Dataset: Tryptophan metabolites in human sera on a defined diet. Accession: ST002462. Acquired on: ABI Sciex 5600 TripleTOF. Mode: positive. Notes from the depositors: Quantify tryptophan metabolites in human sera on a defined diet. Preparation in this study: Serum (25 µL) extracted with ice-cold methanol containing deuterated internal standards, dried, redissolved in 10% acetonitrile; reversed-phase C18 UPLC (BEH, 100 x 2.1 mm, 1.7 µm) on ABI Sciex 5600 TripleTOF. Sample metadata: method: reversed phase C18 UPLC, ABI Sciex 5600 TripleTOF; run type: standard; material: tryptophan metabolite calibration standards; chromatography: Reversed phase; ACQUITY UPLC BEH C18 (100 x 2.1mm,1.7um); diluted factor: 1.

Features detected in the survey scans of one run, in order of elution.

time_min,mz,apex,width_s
0.23,279.127,2.5e2,14
0.39,465.506,5.2e2,9
0.39,117.970,3.0e2,14
0.39,385.358,3.0e2,23
0.39,392.339,2.7e2,14
0.39,383.342,2.6e2,23
0.39,381.331,2.4e2,14
0.62,161.029,8.7e2,9
0.62,84.966,8.3e2,11
0.62,260.967,2.2e2,21
0.65,56.968,6.6e2,9
0.65,61.011,3.2e2,11
0.96,195.934,2.4e3,9
0.96,208.968,1.3e3,11
0.96,236.966,1.2e3,9
0.96,190.955,1.1e3,11
0.96,353.363,1.0e3,16
0.96,156.981,7.4e2,9
0.96,167.934,6.9e2,11
0.96,225.984,6.0e2,11
0.96,181.952,4.3e2,14
0.96,253.984,4.1e2,14
0.96,279.127,4.0e2,21
0.96,209.962,3.9e2,16
0.96,218.954,3.5e2,14
0.96,207.972,3.4e2,11
0.96,247.921,3.3e2,9
0.96,234.010,3.2e2,28
0.96,464.498,3.2e2,14
0.96,384.350,3.0e2,32
0.96,191.956,3.0e2,18
0.96,151.938,2.8e2,14
0.96,290.891,2.8e2,16
0.96,200.096,2.5e2,14
0.96,193.937,2.3e2,18
0.96,202.131,2.3e2,14
0.96,297.295,2.2e2,18
1.00,60.048,2.5e2,16
1.19,79.027,7.0e4,9
1.19,64.002,1.2e4,9
1.19,195.970,8.0e3,11
1.19,273.995,6.4e3,9
1.19,61.014,3.4e3,11
1.19,245.997,3.1e3,7
1.19,178.965,2.8e3,7
1.19,256.990,2.5e3,7
1.19,150.966,2.2e3,7
1.19,167.971,1.8e3,9
1.19,101.011,1.8e3,11
1.19,62.994,1.7e3,7
1.19,134.969,1.3e3,7
1.19,78.784,1.3e3,7
1.19,213.987,1.1e3,7
1.19,180.966,9.7e2,9
1.19,65.998,7.0e2,14
1.19,62.023,6.4e2,9
1.19,90.490,4.8e2,7
1.19,161.960,4.4e2,9
1.23,223.969,6.4e3,7
1.23,133.961,2.3e3,14
1.23,241.017,2.2e3,9
1.23,162.990,1.6e3,14
1.23,340.914,1.4e3,9
1.23,197.967,9.1e2,9
1.23,465.510,9.0e2,11
1.23,135.959,5.7e2,18
1.23,136.969,5.4e2,9
1.23,211.986,4.8e2,9
1.23,182.962,4.7e2,9
1.23,162.968,3.9e2,11
1.23,242.285,3.6e2,11
1.23,140.082,3.2e2,14
1.23,383.343,3.1e2,23
1.23,139.125,3.1e2,32
1.23,124.050,2.9e2,16
1.23,132.079,2.8e2,21
1.23,279.191,2.7e2,18
1.23,126.070,2.6e2,9
1.23,158.098,2.5e2,16
1.23,371.363,2.5e2,21
1.23,192.160,2.4e2,18
1.23,147.963,2.3e2,9
1.27,254.021,4.8e2,11
1.54,179.004,2.4e2,41
1.57,275.922,4.2e2,41
1.57,225.984,2.9e2,44
1.57,335.167,2.3e2,9
1.65,177.001,2.7e2,34
1.65,260.918,2.6e2,21
1.65,131.999,2.6e2,41
1.65,351.348,2.6e2,23
1.73,352.356,2.0e3,25
1.73,89.947,2.0e3,48
1.73,141.973,1.7e3,51
1.73,97.976,1.5e3,46
1.73,353.361,1.0e3,14
1.73,115.974,8.0e2,44
1.73,161.029,5.8e2,41
1.73,384.350,4.4e2,9
1.73,354.363,4.3e2,23
1.73,262.889,4.3e2,46
1.73,385.355,4.1e2,14
1.73,225.986,3.9e2,37
1.73,367.346,3.7e2,14
1.73,303.922,3.6e2,39
1.73,243.913,3.6e2,39
1.73,464.496,3.5e2,14
1.73,358.249,3.5e2,12
1.73,241.913,3.2e2,32
1.73,206.047,3.1e2,34
1.73,117.969,3.1e2,30
1.73,158.135,2.8e2,14
1.73,223.092,2.8e2,11
1.73,111.971,2.6e2,32
1.73,235.196,2.5e2,21
1.73,131.964,2.5e2,9
1.73,120.092,2.4e2,12
1.73,156.118,2.4e2,11
1.73,383.346,2.4e2,21
1.73,253.985,2.3e2,32
1.77,162.014,6.7e2,48
1.96,223.933,2.8e2,9
1.96,181.119,2.8e2,11
2.03,192.086,5.8e2,9
2.03,209.116,5.4e2,12
2.23,111.971,2.6e2,9
2.46,144.095,1.5e3,9
2.61,262.889,4.0e2,11
2.61,110.971,2.6e2,41
2.61,160.978,2.4e2,16
2.61,245.885,2.2e2,92
2.84,172.010,2.9e2,11
2.84,102.963,2.7e2,16
2.92,96.969,5.5e3,25
2.92,158.978,4.4e3,21
2.92,130.979,3.3e3,25
2.92,117.946,2.6e3,16
2.92,352.358,1.8e3,14
2.92,145.945,1.4e3,25
2.92,195.934,9.9e2,23
2.92,186.977,9.2e2,21
2.92,114.982,6.7e2,23
2.92,123.066,5.5e2,21
2.92,140.107,4.9e2,16
2.92,173.098,4.4e2,9
2.92,94.973,4.4e2,23
2.92,262.889,4.1e2,21
2.92,241.281,3.9e2,21
2.92,214.922,3.4e2,16
2.92,110.070,3.4e2,14
2.92,107.960,3.3e2,37
2.92,303.921,3.3e2,18
2.92,127.051,3.0e2,21
2.92,235.197,2.9e2,14
2.92,171.097,2.8e2,16
2.92,384.353,2.8e2,9
2.92,354.366,2.8e2,14
2.92,279.129,2.7e2,16
2.92,243.914,2.7e2,60
2.92,172.997,2.5e2,21
2.92,140.002,2.5e2,39
2.92,223.934,2.5e2,11
2.92,205.110,2.4e2,28
2.92,271.296,2.3e2,18
2.92,195.970,2.2e2,21
2.95,73.950,3.9e2,131
2.95,149.107,3.7e2,18
2.99,160.076,3.6e2,14
2.99,220.206,2.9e2,46
2.99,131.999,2.4e2,78
3.30,112.966,2.8e3,44
3.30,126.977,5.8e2,117
3.30,208.967,5.8e2,16
3.30,190.954,5.5e2,30
3.30,217.130,4.7e2,62
3.30,161.029,4.6e2,44
3.30,465.506,3.4e2,14
3.30,225.986,3.3e2,48
3.30,303.920,3.2e2,16
3.30,217.887,2.7e2,16
3.30,206.046,2.6e2,34
3.30,234.120,2.4e2,30
3.30,279.193,2.4e2,25
3.30,87.951,2.4e2,21
3.30,145.063,2.3e2,12
3.34,129.984,2.6e2,25
3.41,55.011,2.7e2,39
3.45,258.917,4.0e2,30
3.45,131.981,3.5e2,41
3.45,358.247,2.8e2,25
3.57,391.334,4.4e2,41
3.57,313.183,3.3e2,32
3.72,156.982,5.2e2,41
3.72,122.108,3.2e2,12
3.72,187.013,3.1e2,12
3.72,214.921,3.0e2,9
3.72,185.111,2.6e2,12
3.72,243.996,2.4e2,12
3.72,101.949,2.4e2,51
3.76,219.200,4.1e2,44
3.76,261.162,3.5e2,21
3.76,69.999,3.0e2,12
3.76,90.515,2.3e2,41
3.80,236.967,6.8e2,41
3.80,303.920,4.3e2,9
3.80,234.010,3.2e2,28
3.80,279.127,3.0e2,18
3.80,193.143,3.0e2,14
3.80,152.086,3.0e2,18
3.80,358.242,2.5e2,14
4.03,114.102,2.7e2,12
4.22,353.361,5.0e2,14
4.22,391.338,4.9e2,11
4.22,205.109,3.8e2,11
4.22,173.098,3.7e2,11
4.22,218.892,2.9e2,9
4.22,197.105,2.3e2,9
4.22,84.951,2.3e2,11
4.26,352.357,1.1e3,11
4.30,305.195,3.3e2,12
4.45,313.183,2.4e2,16
4.45,169.108,2.4e2,25
4.53,246.891,2.7e2,16
4.60,275.925,3.7e2,9
4.60,371.150,3.4e2,14
4.60,129.982,3.0e2,9
4.60,84.003,3.0e2,16
4.60,56.968,2.7e2,25
4.60,140.084,2.5e2,9
4.64,303.922,2.2e2,34
4.87,225.984,2.7e2,23
4.95,206.068,8.8e2,9
4.99,126.975,6.2e2,23
5.02,171.118,2.6e2,25
5.02,218.130,2.3e2,16
5.10,110.971,3.1e2,16
5.10,128.982,2.9e2,23
5.10,191.957,2.4e2,44
5.14,215.150,3.2e2,32
5.18,195.103,4.5e3,16
5.18,196.107,1.1e3,7
5.18,149.092,3.8e2,7
5.18,197.109,2.5e2,16
5.22,162.072,1.9e3,7
5.22,167.104,3.7e2,14
5.25,190.072,2.1e3,9
5.60,117.970,3.2e2,23
5.60,225.987,2.7e2,28
5.60,260.914,2.3e2,14
5.64,69.998,3.8e2,18
5.64,84.003,2.4e2,14
5.68,135.959,2.9e2,18
5.68,210.960,2.4e2,7
5.83,391.335,3.4e2,48
5.83,279.129,2.9e2,39
6.06,217.028,3.8e2,11
6.06,142.980,3.7e2,25
6.06,141.083,2.9e2,14
6.06,172.999,2.6e2,14
6.06,91.062,2.6e2,11
6.06,153.107,2.6e2,11
6.06,138.001,2.5e2,14
6.06,110.070,2.4e2,14
6.06,98.993,2.3e2,9
6.06,139.052,2.3e2,16
6.14,275.923,2.3e2,32
6.17,186.242,9.8e2,11
6.25,218.049,4.7e2,11
6.44,206.105,6.8e2,7
6.48,239.118,5.8e2,23
6.63,236.196,4.5e2,57
6.63,118.076,3.1e2,12
6.67,126.982,3.5e2,23
6.67,261.160,3.2e2,12
6.67,111.972,2.6e2,34
6.67,185.137,2.3e2,16
6.71,109.111,9.3e2,9
6.71,241.133,7.1e2,14
6.75,146.075,7.2e2,7
6.82,186.977,7.0e2,64
6.82,205.110,4.2e2,14
6.82,140.106,4.0e2,25
6.82,87.950,3.7e2,28
6.82,187.080,3.4e2,37
6.82,153.107,3.2e2,18
6.82,217.886,2.8e2,34
6.82,358.248,2.5e2,14
6.82,155.097,2.4e2,18
6.82,154.983,2.4e2,14
6.82,196.935,2.3e2,14
6.86,84.003,2.6e2,28
6.94,128.963,9.6e2,34
6.98,273.200,1.5e3,11
6.98,352.357,9.1e2,23
6.98,335.168,7.1e2,21
6.98,391.336,6.8e2,25
6.98,341.135,6.5e2,11
6.98,156.981,5.1e2,21
6.98,131.981,5.1e2,16
6.98,159.980,4.6e2,110
6.98,138.001,4.0e2,16
6.98,279.191,3.8e2,9
6.98,128.983,3.4e2,12
6.98,262.889,3.3e2,14
6.98,182.982,3.2e2,16
6.98,301.183,3.1e2,28
6.98,125.976,3.1e2,37
6.98,275.922,3.0e2,16
6.98,413.321,2.8e2,14
6.98,133.942,2.8e2,37
6.98,103.965,2.7e2,16
6.98,196.909,2.6e2,34
6.98,135.959,2.5e2,30
6.98,156.116,2.5e2,18
6.98,85.948,2.4e2,16
6.98,197.934,2.4e2,14
6.98,191.956,2.4e2,11
6.98,225.282,2.3e2,18
6.98,119.966,2.3e2,14
6.98,129.082,2.3e2,23
6.98,182.103,2.3e2,16
6.98,165.082,2.3e2,14
7.05,149.059,1.3e3,7
7.05,229.168,2.3e2,28
7.32,185.135,8.7e2,12
7.32,55.937,6.1e2,143
7.36,148.090,2.0e3,14
7.51,300.182,4.8e2,18
7.63,69.999,4.8e2,18
7.71,257.167,2.8e2,21
7.71,301.182,2.4e2,21
7.74,371.149,3.1e2,11
7.74,279.192,2.4e2,21
7.78,183.098,3.2e2,11
7.78,205.083,2.6e2,14
7.86,335.168,4.2e2,37
7.86,217.131,4.0e2,37
7.86,236.967,4.0e2,39
7.86,172.996,2.3e2,41
7.97,149.039,4.9e2,37
7.97,130.062,3.7e2,28
8.05,233.106,5.0e2,7
8.05,225.986,3.0e2,41
8.20,371.151,4.2e2,9
8.20,305.192,3.3e2,18
8.20,125.998,3.2e2,11
8.20,217.029,2.8e2,9
8.20,336.171,2.6e2,12
8.20,87.950,2.3e2,14
8.51,331.253,8.0e2,14
8.51,335.169,6.9e2,23
8.51,217.982,4.1e2,9
8.51,184.135,4.0e2,7
8.51,226.113,3.4e2,7
8.51,300.181,2.6e2,23
8.51,243.914,2.4e2,62
8.51,143.102,2.3e2,12
8.59,97.963,3.2e2,14
8.59,371.150,2.8e2,18
8.66,190.107,1.9e3,7
8.66,352.358,1.2e3,18
8.66,186.977,9.5e2,25
8.66,141.973,9.1e2,23
8.66,391.333,6.0e2,9
8.66,175.996,4.4e2,30
8.66,235.197,3.8e2,14
8.66,241.281,3.6e2,18
8.66,392.337,3.5e2,14
8.66,205.109,3.5e2,25
8.66,303.921,3.5e2,21
8.66,236.197,3.4e2,23
8.66,172.996,3.4e2,11
8.66,171.017,3.3e2,21
8.66,313.183,3.2e2,23
8.66,258.918,3.1e2,39
8.66,171.118,3.0e2,30
8.66,341.139,2.8e2,23
8.66,220.207,2.8e2,23
8.66,245.913,2.6e2,21
8.66,270.311,2.5e2,14
8.66,163.092,2.4e2,9
8.66,206.110,2.4e2,16
8.66,239.265,2.4e2,9
8.66,209.140,2.3e2,12
8.70,71.934,4.4e2,25
8.70,69.999,4.3e2,16
8.70,84.003,3.2e2,28
8.86,219.200,3.8e2,115
8.86,209.964,2.3e2,11
8.97,225.137,2.5e2,14
9.01,145.969,2.6e2,14
9.12,220.137,2.8e2,51
9.12,236.196,2.7e2,25
9.12,222.174,2.6e2,21
9.24,119.097,6.7e2,9
9.28,126.975,8.8e2,101
9.28,195.934,7.7e2,16
9.28,335.169,7.2e2,34
9.28,114.982,5.9e2,16
9.28,236.967,4.9e2,32
